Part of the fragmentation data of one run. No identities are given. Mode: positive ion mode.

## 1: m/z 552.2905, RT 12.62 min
Mz <- c(331.1329, 377.0943, 387.1960, 395.1048, 433.1576, 451.1679)
height <- c(3, 2, 15, 19, 11, 100)

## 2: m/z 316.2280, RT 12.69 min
Mz <- c(174.9854, 176.0160, 230.0909, 231.1126, 232.1277, 241.9948, 256.1516, 259.2592, 260.1192, 286.1004, 298.3633, 299.2107, 300.3401, 307.2859)
height <- c(65, 54, 8, 26, 67, 8, 14, 21, 100, 15, 37, 13, 15, 20)

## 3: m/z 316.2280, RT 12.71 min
Mz <- c(175.0149, 176.0927, 176.9905, 187.1449, 231.0810, 232.1290, 243.1310, 259.1281, 260.2113, 284.1571, 298.2532, 299.2067, 300.3039, 316.2267)
height <- c(23, 22, 4, 3, 25, 27, 6, 11, 51, 3, 9, 20, 3, 100)

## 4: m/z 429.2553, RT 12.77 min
Mz <- c(201.2366, 209.0452, 318.9542, 320.1995, 341.0680, 359.1940, 383.3778, 384.2593, 385.2174, 393.3612, 397.3271, 401.3905, 411.2978, 412.3027)
height <- c(5, 6, 67, 5, 100, 6, 16, 4, 5, 5, 5, 4, 36, 9)

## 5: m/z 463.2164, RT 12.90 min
Mz <- c(297.0607, 320.3557, 355.2538, 359.3668, 400.2802, 407.0875, 417.3864, 426.3942, 428.4061, 431.3240, 433.2007, 445.3898, 446.2114, 454.3188)
height <- c(16, 10, 51, 15, 13, 100, 29, 13, 17, 38, 23, 80, 74, 20)

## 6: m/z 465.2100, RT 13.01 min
Mz <- c(259.1295, 387.1959, 390.9987, 393.2738, 405.0440, 409.2456, 420.3691, 421.1640, 430.0954, 433.3188, 437.3611, 447.2887, 448.3856, 456.6831)
height <- c(30, 13, 14, 14, 77, 80, 19, 19, 23, 45, 13, 100, 51, 23)

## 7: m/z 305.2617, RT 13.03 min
Mz <- c(133.0865, 151.0459, 161.1810, 177.2159, 179.0764, 233.1820, 243.2496, 249.2048, 259.2418, 263.0676, 269.3116, 270.3336, 287.2676, 288.2941)
height <- c(7, 36, 8, 11, 28, 9, 9, 11, 18, 17, 11, 11, 100, 45)

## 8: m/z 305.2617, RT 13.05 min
Mz <- c(133.1387, 151.0426, 179.0512, 189.2054, 243.2256, 245.1754, 247.1215, 249.1292, 259.2320, 260.2464, 270.2391, 273.2626, 287.1694, 288.2798)
height <- c(12, 44, 13, 10, 13, 22, 7, 15, 16, 7, 9, 12, 100, 57)

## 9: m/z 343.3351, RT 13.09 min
Mz <- c(105.0145, 122.9177, 175.0165, 227.0494, 251.7893, 260.1430, 264.2404, 276.1041, 283.1117, 284.0062, 287.0702, 312.7896, 313.0091)
height <- c(9, 9, 15, 27, 10, 27, 9, 10, 26, 9, 100, 8, 19)

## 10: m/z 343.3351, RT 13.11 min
Mz <- c(175.0791, 243.2269, 260.2925, 280.3230, 283.2705, 287.0880, 297.1694, 298.3104, 307.3168, 311.1671, 313.1895, 315.1512, 325.1564, 326.2367)
height <- c(10, 30, 10, 100, 29, 81, 9, 28, 19, 27, 17, 16, 52, 23)

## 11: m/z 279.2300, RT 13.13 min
Mz <- c(109.1019, 146.9110, 194.1815, 242.8802, 245.2271, 263.2388, 266.2072)
height <- c(41, 35, 35, 44, 72, 100, 41)

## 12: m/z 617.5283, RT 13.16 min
Mz <- c(401.4695, 422.3475, 532.9634, 558.8615, 560.1196, 573.1348, 581.5448, 582.5583, 585.2214, 597.2702, 599.2996, 600.2726, 601.2449, 604.9946)
height <- c(27, 12, 19, 13, 14, 19, 12, 21, 24, 16, 81, 100, 20, 12)

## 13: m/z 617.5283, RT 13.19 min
Mz <- c(385.4642, 544.3834, 557.2625, 559.2382, 560.3120, 561.2710, 574.3305, 582.4399, 586.4177, 596.8904, 599.5911, 600.5104, 601.2315, 609.4498)
height <- c(13, 13, 13, 13, 18, 31, 15, 26, 22, 21, 60, 100, 20, 17)

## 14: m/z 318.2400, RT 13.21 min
Mz <- c(133.1371, 209.1154, 255.1105, 258.2287, 273.2207, 274.2126, 276.0541, 280.0660, 287.1515, 290.1701, 291.2844, 300.2021, 301.1718, 302.0993)
height <- c(10, 15, 10, 8, 10, 8, 14, 7, 9, 11, 14, 78, 100, 11)

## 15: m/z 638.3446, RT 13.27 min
Mz <- c(97.1005, 190.9536, 221.2207, 234.0535, 337.0284, 393.0895, 394.0923, 525.1843, 526.1861, 545.3339, 551.0323, 581.2490, 582.2502)
height <- c(3, 3, 3, 4, 5, 10, 7, 7, 26, 3, 4, 12, 100)

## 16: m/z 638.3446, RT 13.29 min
Mz <- c(359.7638, 432.1281, 457.4521, 525.3923, 526.3555, 579.2524, 581.2611, 582.2593, 583.2987, 596.3359, 615.4616, 618.8225, 620.4376, 621.4200)
height <- c(1, 4, 2, 2, 3, 2, 20, 100, 3, 2, 2, 2, 7, 19)

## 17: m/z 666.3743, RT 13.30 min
Mz <- c(184.0573, 215.1463, 223.0540, 241.1958, 243.1765, 271.2072, 279.1171, 335.1797, 433.1571, 453.1272, 509.1889, 565.2538, 571.3203, 621.3149)
height <- c(1, 2, 2, 2, 2, 7, 8, 11, 5, 5, 37, 17, 1, 100)

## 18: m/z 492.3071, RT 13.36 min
Mz <- c(195.0431, 393.1638, 394.1751, 429.9818, 433.1319, 436.2725, 437.2567, 447.3259, 449.1016, 450.1534, 461.0115, 474.2857, 475.4143, 483.9974)
height <- c(60, 17, 37, 6, 7, 8, 7, 56, 26, 100, 10, 31, 23, 36)

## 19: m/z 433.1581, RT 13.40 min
Mz <- c(210.9557, 215.1318, 222.9710, 244.9470, 279.0699, 320.9211, 321.8322, 322.9814, 335.1329, 373.1213, 377.0641, 378.1412, 415.2477, 416.1982)
height <- c(3, 14, 14, 14, 32, 60, 4, 14, 9, 4, 100, 9, 9, 4)

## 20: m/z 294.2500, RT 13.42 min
Mz <- c(156.1376, 161.1490, 170.1054, 175.1170, 196.1423, 217.2714, 233.1710, 234.1745, 238.1497, 241.2204, 258.3164, 259.2159, 276.2482, 277.2229)
height <- c(5, 3, 7, 3, 12, 3, 4, 29, 11, 12, 4, 47, 100, 77)

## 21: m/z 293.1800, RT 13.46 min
Mz <- c(219.1757, 233.1336, 233.9994, 237.1224, 247.1479, 257.1513, 265.2750, 275.1855)
height <- c(2, 100, 2, 27, 2, 1, 2, 16)

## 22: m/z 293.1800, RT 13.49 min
Mz <- c(149.1819, 191.1974, 211.1568, 219.1746, 229.2198, 233.1177, 233.9448, 237.0755, 247.2063, 257.1794, 261.2566, 265.1185, 275.1580, 276.1502)
height <- c(1, 1, 3, 4, 2, 100, 2, 44, 3, 3, 1, 4, 21, 1)

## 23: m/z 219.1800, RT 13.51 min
Mz <- c(109.0024, 121.0959, 137.1624, 141.0428, 145.1772, 147.0520, 149.1152, 159.0132, 163.2113, 175.1953, 187.2343, 191.1432, 201.1041, 203.0978)
height <- c(23, 24, 23, 100, 40, 21, 46, 52, 96, 18, 16, 44, 97, 15)

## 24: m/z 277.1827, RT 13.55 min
Mz <- c(147.0544, 159.1328, 161.0826, 177.1758, 183.1220, 201.1185, 203.0465, 217.1362, 221.0919, 231.2791, 235.1528, 235.7762, 241.1976, 259.1531)
height <- c(3, 3, 14, 3, 12, 18, 35, 4, 14, 3, 100, 4, 2, 26)

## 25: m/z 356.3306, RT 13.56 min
Mz <- c(238.2696, 266.1652, 268.0624, 269.1946, 283.2957, 284.3082, 292.2396, 296.2894, 311.2908, 318.3015, 324.3476, 326.2984, 338.2100, 339.1243)
height <- c(20, 12, 24, 10, 30, 77, 10, 13, 15, 94, 13, 18, 100, 19)

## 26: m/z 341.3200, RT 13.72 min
Mz <- c(243.9638, 260.1530, 263.2649, 267.1429, 269.2218, 278.2220, 281.2048, 293.3055, 296.2645, 299.3289, 305.2546, 309.2560, 323.2569, 324.2027)
height <- c(2, 2, 4, 2, 1, 5, 25, 6, 100, 8, 2, 4, 16, 12)

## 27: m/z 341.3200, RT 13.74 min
Mz <- c(263.1788, 278.2720, 281.1815, 285.2097, 293.2033, 295.2231, 296.2690, 297.2922, 299.2491, 305.2289, 309.1896, 313.2164, 323.2474, 324.2934)
height <- c(2, 6, 18, 2, 3, 2, 100, 3, 5, 3, 5, 3, 17, 17)

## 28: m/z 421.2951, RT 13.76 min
Mz <- c(107.0997, 125.0503, 135.0042, 153.1148, 155.0926, 170.1889, 171.2056, 172.1090, 188.0257, 275.2367, 276.1343, 304.2226, 376.1358, 403.2561)
height <- c(10, 8, 17, 4, 13, 4, 10, 100, 31, 8, 83, 6, 69, 7)

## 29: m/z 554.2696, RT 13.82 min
Mz <- c(397.1943, 403.4023, 422.8278, 452.2526, 453.2657, 481.2347, 491.2726, 494.3444, 499.0825, 509.5188, 522.2842, 536.4169, 537.4713, 545.7710)
height <- c(19, 12, 11, 23, 100, 34, 19, 12, 19, 20, 36, 97, 44, 17)

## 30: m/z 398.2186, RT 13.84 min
Mz <- c(150.1471, 164.0955, 165.0399, 165.9998, 192.0743, 193.0699, 194.0749, 210.0757, 236.1617, 252.1602, 282.1182, 326.0206, 353.3044, 380.3283)
height <- c(4, 9, 21, 4, 7, 7, 29, 100, 12, 5, 90, 3, 4, 9)

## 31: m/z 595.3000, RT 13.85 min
Mz <- c(117.0110, 147.0218, 147.1179, 189.1651, 295.1117, 376.9981, 393.0895, 407.0090, 449.1519, 481.1787, 509.0931, 539.1037, 539.2317, 565.1564)
height <- c(100, 4, 5, 3, 3, 3, 9, 56, 4, 14, 15, 14, 5, 27)

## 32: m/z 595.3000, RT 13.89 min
Mz <- c(407.0156, 481.1881, 509.1043, 539.1525, 539.9171, 565.1514)
height <- c(7, 3, 3, 100, 4, 14)

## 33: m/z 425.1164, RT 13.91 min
Mz <- c(165.1096, 194.9777, 195.8004, 245.0530, 283.1635, 313.0833, 331.2016, 369.0385, 370.1254, 389.1833, 393.1869, 394.9807, 407.2544, 408.3680)
height <- c(4, 69, 2, 3, 5, 41, 2, 100, 4, 2, 4, 2, 13, 4)

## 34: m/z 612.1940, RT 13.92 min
Mz <- c(116.8552, 117.0109, 136.0910, 139.9397, 182.0079, 308.2549, 357.0728, 375.4064, 407.0097, 508.1669, 509.0931, 539.1024, 565.1565, 595.1664)
height <- c(4, 100, 4, 4, 4, 4, 6, 4, 12, 4, 26, 25, 39, 59)

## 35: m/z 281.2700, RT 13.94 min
Mz <- c(142.1113, 149.1754, 150.1329, 156.1474, 166.1323, 170.1273, 171.1815, 180.2137, 184.1859, 185.1566, 245.2127, 246.2187, 263.2545, 264.2386)
height <- c(2, 2, 2, 2, 3, 1, 2, 3, 2, 2, 3, 45, 10, 100)

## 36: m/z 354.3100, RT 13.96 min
Mz <- c(103.0761, 164.0320, 182.1364, 217.7608, 288.1656, 314.2128, 318.2427, 336.6691)
height <- c(100, 7, 5, 6, 6, 6, 38, 6)

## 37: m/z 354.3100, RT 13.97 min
Mz <- c(103.1314, 162.1679, 175.0910, 240.1440, 267.1379, 280.1478, 280.9720, 294.2502, 296.3223, 318.3845, 322.2217, 326.1822, 336.2354, 337.2763)
height <- c(100, 9, 80, 9, 55, 9, 9, 13, 15, 66, 14, 12, 99, 68)

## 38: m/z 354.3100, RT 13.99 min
Mz <- c(103.0838, 123.1093, 174.9993, 225.0870, 267.0244, 270.1828, 294.2123, 296.1582, 309.1506, 318.2652, 319.1972, 322.1369, 336.2330, 337.2281)
height <- c(100, 7, 43, 9, 21, 16, 11, 10, 24, 41, 18, 10, 81, 64)

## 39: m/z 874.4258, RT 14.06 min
Mz <- c(210.1884, 245.2565, 263.2931, 280.2278, 281.0763, 426.2305, 509.1716, 539.0665, 565.1796, 577.3254, 595.2057, 650.7089, 818.4219, 830.2740)
height <- c(2, 8, 24, 65, 2, 2, 3, 45, 22, 2, 100, 2, 2, 2)

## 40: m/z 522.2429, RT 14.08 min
Mz <- c(448.5315, 449.1409, 450.0193, 459.1202, 466.2339, 467.3041, 477.3893, 480.3082, 486.8298, 489.3306, 503.7505, 504.5685, 505.2353, 506.2130)
height <- c(6, 100, 1, 1, 16, 2, 3, 2, 3, 1, 3, 9, 39, 1)

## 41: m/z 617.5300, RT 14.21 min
Mz <- c(320.1630, 460.3383, 519.3464, 545.2587, 557.3030, 558.0875, 559.3884, 572.4624, 573.1807, 581.4621, 585.2886, 599.2061, 600.2727, 606.1616)
height <- c(32, 15, 9, 9, 15, 15, 14, 12, 8, 16, 11, 68, 100, 11)

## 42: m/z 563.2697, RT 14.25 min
Mz <- c(331.2107, 369.2036, 387.3231, 475.2987, 493.1017, 503.3657, 507.2316, 517.0494, 518.2676, 519.0305, 521.3058, 533.1334, 544.8516, 545.4552)
height <- c(9, 22, 16, 7, 7, 7, 63, 9, 100, 7, 9, 9, 7, 24)

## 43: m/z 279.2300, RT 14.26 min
Mz <- c(135.0967, 137.1447, 149.1537, 156.1024, 161.1490, 163.1171, 170.0958, 175.0816, 184.2249, 189.1177, 221.2489, 245.2138, 263.2125, 264.0541)
height <- c(4, 2, 4, 3, 4, 2, 3, 3, 3, 3, 10, 64, 100, 5)

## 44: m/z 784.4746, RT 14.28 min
Mz <- c(184.1043, 351.2383, 413.4360, 489.3363, 548.3011, 631.2885, 636.0286, 727.3075, 728.5240, 749.4296, 766.3442, 767.0273, 767.6317, 775.1876)
height <- c(19, 23, 15, 16, 16, 13, 14, 25, 55, 26, 100, 36, 45, 31)

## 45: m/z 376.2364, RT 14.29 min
Mz <- c(117.0111, 147.0581, 203.8303, 225.0895, 239.0190, 244.9979, 271.2924, 297.1276, 315.1419, 321.0321, 348.3921)
height <- c(25, 42, 12, 15, 14, 23, 17, 100, 23, 44, 13)

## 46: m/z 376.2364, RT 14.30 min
Mz <- c(169.0959, 255.0398, 261.3186, 297.1082, 301.2118, 315.1642, 316.1657, 318.2158, 321.0333, 331.1625, 344.2716, 346.1887, 358.2642, 359.2915)
height <- c(17, 16, 15, 20, 20, 18, 37, 19, 62, 31, 22, 13, 84, 100)

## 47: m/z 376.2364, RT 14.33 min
Mz <- c(209.1910, 220.2508, 277.3121, 297.1064, 302.2694, 316.2500, 320.0921, 321.0652, 331.0488, 333.2320, 341.1200, 344.2815, 358.2179, 359.2041)
height <- c(17, 12, 14, 38, 17, 19, 16, 57, 21, 13, 17, 12, 77, 100)

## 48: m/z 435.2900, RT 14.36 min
Mz <- c(90.0665, 98.9850, 165.0317, 183.0433, 210.9519, 212.9470, 229.0040, 244.9991, 273.8157, 379.1033, 393.1494, 403.1421, 407.2988)
height <- c(3, 100, 5, 7, 22, 4, 27, 7, 3, 8, 6, 6, 5)

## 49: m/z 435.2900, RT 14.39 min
Mz <- c(172.1181, 209.0135, 211.0026, 228.8361, 280.1297, 320.9066, 322.8981, 323.9228, 324.9345, 375.3710, 379.1988, 403.2099, 417.2400, 418.2129)
height <- c(4, 5, 8, 11, 4, 33, 100, 11, 34, 5, 17, 8, 15, 5)

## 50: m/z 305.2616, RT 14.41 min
Mz <- c(151.1842, 179.0188, 205.1342, 221.1032, 231.2285, 233.1512, 243.1716, 249.1974, 259.2316, 263.1473, 275.1853, 277.2305, 287.1306, 288.2273)
height <- c(11, 18, 13, 13, 8, 16, 8, 15, 13, 7, 8, 8, 100, 24)

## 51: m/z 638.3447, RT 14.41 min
Mz <- c(196.0653, 268.0390, 286.0490, 373.3961, 376.8195, 393.0851, 394.0927, 432.1594, 447.1747, 525.1790, 526.1875, 544.8259, 581.2487, 582.2499)
height <- c(3, 14, 6, 3, 3, 6, 9, 3, 5, 10, 29, 3, 14, 100)

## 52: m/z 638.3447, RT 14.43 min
Mz <- c(432.1279, 447.1987, 526.2999, 578.0762, 581.3333, 582.2599, 583.2159, 593.2839, 594.1779, 603.3597, 606.7053, 609.0062, 620.0865, 621.3884)
height <- c(9, 8, 3, 2, 17, 100, 7, 2, 2, 2, 2, 2, 7, 17)

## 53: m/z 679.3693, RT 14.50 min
Mz <- c(195.1399, 310.2554, 478.9384, 535.2928, 581.2294, 612.1957, 617.6083, 621.1211, 623.2850, 633.5660, 642.1578, 661.3922, 662.1508, 670.3625)
height <- c(34, 35, 25, 32, 27, 33, 27, 72, 31, 34, 30, 86, 100, 55)

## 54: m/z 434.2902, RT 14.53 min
Mz <- c(216.2064, 279.0536, 280.1298, 320.9605, 321.9558, 322.9952, 324.8793, 336.2235, 377.1605, 378.1696, 379.1102, 389.3467, 416.1065, 417.2487)
height <- c(15, 15, 35, 38, 41, 89, 22, 11, 39, 100, 14, 16, 15, 51)

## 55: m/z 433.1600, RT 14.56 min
Mz <- c(215.0784, 223.0684, 244.9621, 279.0892, 318.9169, 320.9394, 322.7599, 335.1963, 353.2384, 377.0765, 377.9736, 415.1208, 416.2903, 433.1548)
height <- c(7, 8, 14, 28, 3, 57, 20, 3, 3, 100, 8, 9, 7, 31)

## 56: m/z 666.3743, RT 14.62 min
Mz <- c(188.1463, 215.1440, 223.0528, 256.2716, 271.2074, 279.1167, 335.1795, 433.1565, 453.1266, 466.8795, 509.1885, 565.2516, 591.6230, 621.3144)
height <- c(1, 3, 3, 1, 7, 8, 10, 4, 5, 1, 39, 17, 1, 100)

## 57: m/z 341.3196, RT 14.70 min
Mz <- c(233.1303, 267.1457, 278.2100, 281.1994, 281.9891, 295.0775, 296.1989, 297.0620, 299.2298, 323.2681, 324.2246, 325.1171)
height <- c(2, 1, 6, 50, 1, 1, 100, 2, 27, 6, 3, 2)

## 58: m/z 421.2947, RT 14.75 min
Mz <- c(107.0724, 109.0972, 125.0299, 135.0225, 153.1058, 155.0666, 171.0827, 172.0522, 188.0315, 260.1697, 276.0489, 305.2146, 376.1136, 403.3594)
height <- c(5, 11, 5, 8, 4, 30, 7, 100, 18, 5, 34, 8, 64, 10)

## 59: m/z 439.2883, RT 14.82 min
Mz <- c(231.1179, 233.1488, 245.1429, 323.2484, 333.2784, 334.2417, 351.2602, 352.2974, 375.3195, 393.2261, 403.2421, 411.3581, 421.2237, 422.2090)
height <- c(7, 3, 2, 3, 2, 2, 3, 2, 2, 8, 5, 10, 100, 12)

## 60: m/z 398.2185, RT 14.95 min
Mz <- c(164.0564, 165.1241, 166.0786, 191.9569, 194.0695, 208.0750, 210.0284, 236.1026, 252.1290, 282.0797, 353.1224, 366.2506, 380.2617, 381.2009)
height <- c(17, 27, 13, 3, 11, 4, 34, 21, 6, 100, 6, 6, 6, 5)

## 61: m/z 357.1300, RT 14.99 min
Mz <- c(225.1989, 245.1925, 255.1453, 269.1721, 285.1132, 312.2794, 313.2813, 315.1415, 321.3977, 325.1552, 326.8371, 328.3854, 339.3222, 343.1609)
height <- c(11, 13, 13, 23, 65, 39, 17, 10, 14, 23, 9, 12, 100, 14)

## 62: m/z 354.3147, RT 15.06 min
Mz <- c(103.1133, 175.1457, 253.0866, 267.0495, 280.2238, 281.3283, 282.2575, 294.1850, 296.3238, 309.2890, 318.3296, 322.1758, 336.3249, 337.3742)
height <- c(86, 47, 13, 20, 13, 12, 58, 11, 14, 20, 43, 11, 100, 54)

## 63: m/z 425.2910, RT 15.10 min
Mz <- c(335.3912, 340.3047, 343.3096, 353.2335, 364.9834, 369.1614, 379.3499, 380.3331, 389.4651, 393.4216, 397.3419, 407.3382, 408.4111, 416.9567)
height <- c(8, 11, 10, 11, 9, 15, 18, 20, 11, 24, 8, 84, 100, 13)

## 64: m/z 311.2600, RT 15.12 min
Mz <- c(157.1621, 179.1739, 203.2329, 221.1660, 239.1834, 247.2538, 257.1570, 265.1594, 269.2115, 275.2092, 279.2057, 283.2396, 293.2130, 294.1766)
height <- c(1, 3, 7, 13, 100, 2, 8, 3, 2, 4, 4, 1, 39, 2)

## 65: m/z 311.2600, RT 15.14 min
Mz <- c(143.1110, 203.1857, 221.1911, 239.1567, 239.9494, 247.2991, 251.0223, 257.2246, 265.2228, 275.2582, 279.2775, 283.1992, 293.2297, 294.2381)
height <- c(1, 6, 15, 100, 1, 2, 1, 10, 5, 4, 3, 2, 40, 2)

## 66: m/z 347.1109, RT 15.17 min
Mz <- c(83.0710, 135.1007, 191.0089, 197.0084, 204.9789, 247.1271, 283.2240, 291.0987, 293.2760, 311.2803, 315.1919, 319.3178, 329.1883, 330.2041)
height <- c(17, 7, 58, 81, 7, 46, 8, 100, 12, 42, 44, 8, 89, 31)

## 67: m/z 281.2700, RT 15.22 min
Mz <- c(149.1681, 151.1621, 166.1476, 171.1958, 179.1035, 180.2160, 184.2113, 185.1883, 222.1673, 225.1966, 245.2607, 246.1915, 263.1903, 264.2251)
height <- c(2, 2, 2, 2, 2, 3, 2, 2, 2, 3, 5, 42, 18, 100)

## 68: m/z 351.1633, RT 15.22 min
Mz <- c(133.0294, 193.0663, 201.0478, 221.0979, 231.0826, 233.0616, 233.0984, 235.0800, 235.0954, 249.0931, 259.0775, 277.0885, 295.0907, 333.2806)
height <- c(5, 51, 6, 5, 3, 11, 3, 1, 1, 6, 11, 100, 32, 2)

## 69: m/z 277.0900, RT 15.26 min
Mz <- c(133.0965, 149.0659, 165.1009, 193.0226, 203.0757, 209.1654, 221.1327, 231.2045, 233.0624, 241.2657, 242.2777, 249.0812, 259.1255, 260.1970)
height <- c(5, 7, 5, 100, 7, 9, 28, 19, 60, 10, 6, 29, 79, 18)

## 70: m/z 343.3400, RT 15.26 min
Mz <- c(95.0864, 115.0330, 135.1168, 139.0763, 142.8820, 159.8847, 170.1552, 283.0413, 301.6776, 325.0417, 325.2187, 326.9831, 341.2262)
height <- c(55, 42, 51, 58, 47, 44, 87, 50, 48, 56, 56, 78, 100)

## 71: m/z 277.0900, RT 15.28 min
Mz <- c(161.0977, 165.2049, 193.0391, 203.0626, 209.1284, 221.0687, 231.1354, 233.0461, 235.2043, 241.1149, 242.1701, 249.1510, 259.1048, 260.1522)
height <- c(5, 5, 100, 8, 8, 20, 15, 56, 6, 13, 9, 31, 90, 23)

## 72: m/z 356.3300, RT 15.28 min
Mz <- c(113.8610, 179.0605, 199.0742, 223.0112, 257.0425, 285.0126, 286.0120, 287.0071, 298.1114, 326.0480, 329.1336, 342.1046)
height <- c(12, 13, 49, 15, 14, 51, 100, 23, 27, 21, 28, 27)

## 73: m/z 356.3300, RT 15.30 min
Mz <- c(199.0643, 200.0077, 255.0745, 256.1874, 266.2370, 268.0658, 285.8171, 296.2621, 300.1659, 311.2046, 314.1511, 321.3144, 338.2516, 339.1997)
height <- c(23, 16, 25, 54, 11, 29, 10, 21, 25, 100, 12, 11, 28, 33)

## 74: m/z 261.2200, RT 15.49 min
Mz <- c(135.0367, 147.1403, 149.1137, 153.0652, 161.1044, 163.0595, 173.0771, 175.1855, 177.1407, 187.1247, 191.0901, 219.1845, 233.2377, 243.1685)
height <- c(12, 5, 17, 13, 8, 30, 10, 6, 7, 7, 6, 6, 9, 100)

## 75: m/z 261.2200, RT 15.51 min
Mz <- c(135.0600, 146.9913, 149.0239, 153.0609, 161.0935, 163.0905, 173.1136, 175.1685, 177.1738, 187.2057, 191.1997, 205.1576, 233.1855, 243.1696)
height <- c(10, 6, 11, 14, 6, 31, 8, 6, 10, 6, 5, 5, 10, 100)

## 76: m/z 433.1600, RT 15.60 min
Mz <- c(215.0555, 223.0698, 244.9925, 279.0292, 320.9435, 321.9121, 322.8634, 335.1521, 373.1781, 377.0139, 378.1345, 388.3145, 415.3289, 416.2086)
height <- c(10, 9, 15, 28, 49, 3, 10, 6, 5, 100, 3, 3, 8, 14)

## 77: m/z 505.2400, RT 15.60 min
Mz <- c(108.0455, 149.0371, 165.0327, 217.1006, 218.1041, 219.1053, 299.1327, 313.1228, 354.1938, 355.1969, 369.1843, 448.1760, 449.1798, 505.2431)
height <- c(3, 3, 3, 35, 31, 19, 2, 4, 5, 11, 9, 13, 56, 100)

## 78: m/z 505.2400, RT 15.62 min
Mz <- c(217.0028, 218.0235, 219.0088, 353.2457, 354.2188, 355.1699, 369.1410, 447.1730, 448.1989, 449.1511, 450.0922, 487.3812, 505.2387)
height <- c(5, 6, 2, 2, 3, 7, 4, 8, 43, 100, 3, 2, 11)

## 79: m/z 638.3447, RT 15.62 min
Mz <- c(129.1194, 183.1466, 337.0259, 338.0331, 393.0865, 394.0901, 470.1265, 500.9367, 525.1821, 526.1869, 557.9186, 581.2448, 582.2506, 593.1902)
height <- c(2, 2, 3, 4, 8, 6, 3, 2, 7, 32, 2, 11, 100, 2)

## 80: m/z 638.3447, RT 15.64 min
Mz <- c(431.9038, 447.2490, 525.2752, 526.1921, 551.2256, 581.3494, 582.2193, 583.3068, 587.1249, 593.7320, 614.1562, 620.3895, 621.3419, 629.2911)
height <- c(2, 2, 2, 5, 6, 13, 100, 10, 2, 4, 2, 4, 18, 2)

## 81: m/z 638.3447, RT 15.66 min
Mz <- c(526.3536, 551.3057, 571.7535, 575.2031, 578.0234, 581.3533, 582.2946, 583.3771, 594.3892, 600.4095, 620.5669, 621.4342, 629.3745, 630.5004)
height <- c(3, 3, 2, 2, 2, 23, 100, 5, 2, 2, 7, 22, 1, 2)

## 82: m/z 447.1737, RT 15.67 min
Mz <- c(135.1179, 149.0373, 216.1481, 217.1007, 241.0645, 272.2115, 280.1201, 297.1276, 315.1385, 336.1833, 362.1027, 391.1102, 418.1660, 447.1730)
height <- c(5, 5, 3, 98, 5, 4, 5, 33, 9, 5, 6, 6, 19, 100)

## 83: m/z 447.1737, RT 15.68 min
Mz <- c(217.0565, 242.1407, 272.1837, 297.0847, 298.1183, 336.1427, 354.1727, 362.0965, 391.0633, 417.1509, 418.1642, 419.0951, 429.2876, 431.1212)
height <- c(36, 13, 3, 20, 3, 15, 7, 10, 17, 10, 100, 3, 6, 9)

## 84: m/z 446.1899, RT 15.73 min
Mz <- c(217.0712, 241.1502, 271.2820, 279.0975, 297.0954, 335.1993, 353.1723, 361.1026, 382.2081, 390.1297, 417.1232, 417.7273, 430.1272)
height <- c(1, 13, 2, 2, 2, 12, 7, 15, 2, 4, 100, 4, 2)

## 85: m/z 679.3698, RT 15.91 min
Mz <- c(278.1213, 407.4539, 505.5086, 521.5462, 533.4243, 535.6152, 565.3309, 594.3706, 595.2066, 626.1761, 644.4773, 661.4930, 662.4658, 670.1249)
height <- c(24, 16, 34, 15, 19, 18, 33, 26, 23, 20, 22, 100, 54, 18)

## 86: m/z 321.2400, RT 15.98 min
Mz <- c(146.9521, 177.1283, 207.1561, 223.0709, 247.0859, 263.1793, 265.1652, 271.3404, 275.1720, 279.2125, 289.1640, 291.1556, 303.1897, 304.2242)
height <- c(11, 9, 8, 10, 15, 8, 17, 8, 8, 10, 13, 6, 100, 18)

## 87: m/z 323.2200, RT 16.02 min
Mz <- c(133.1021, 147.1174, 151.0764, 161.0976, 175.1131, 179.0715, 193.1234, 203.1081, 207.1394, 211.0979, 220.1470, 235.1346, 263.1658, 267.1610)
height <- c(3, 3, 9, 3, 15, 8, 3, 12, 21, 33, 2, 14, 4, 100)

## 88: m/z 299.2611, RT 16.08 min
Mz <- c(169.0918, 199.1365, 211.1089, 225.2040, 239.2049, 243.1949, 253.2220, 263.2351, 264.2759, 268.2334, 271.2422, 281.2006, 282.1850, 283.1010)
height <- c(2, 2, 2, 3, 3, 2, 3, 11, 13, 2, 2, 54, 100, 2)

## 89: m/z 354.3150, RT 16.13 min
Mz <- c(103.0929, 175.0041, 206.9749, 266.9127, 280.2667, 283.0667, 298.2657, 308.3595, 309.2314, 318.3184, 322.2356, 326.1583, 336.3361, 337.2197)
height <- c(100, 73, 17, 81, 21, 12, 15, 20, 54, 18, 17, 12, 84, 83)

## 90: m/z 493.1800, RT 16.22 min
Mz <- c(337.0424, 369.1352, 369.9229, 393.0719, 393.8076, 436.4684, 437.1057, 449.1316, 475.3223)
height <- c(2, 100, 2, 83, 1, 1, 22, 55, 2)

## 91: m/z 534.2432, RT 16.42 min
Mz <- c(184.0910, 405.3082, 449.1537, 476.1302, 478.3230, 489.3898, 496.1893, 499.2333, 506.4584, 512.6173, 515.7015, 516.5552, 517.2205, 517.8235)
height <- c(2, 2, 13, 2, 2, 2, 2, 3, 4, 2, 10, 26, 100, 5)

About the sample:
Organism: Mus musculus
Mass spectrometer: LTQ Orbitrap Velos
Preparation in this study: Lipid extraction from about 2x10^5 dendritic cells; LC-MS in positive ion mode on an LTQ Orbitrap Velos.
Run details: method: lipidomics, positive mode, LTQ Orbitrap Velos; material: dendritic cells; time: 8 h; treatment: West Nile virus wild type (WNV-NY)
Data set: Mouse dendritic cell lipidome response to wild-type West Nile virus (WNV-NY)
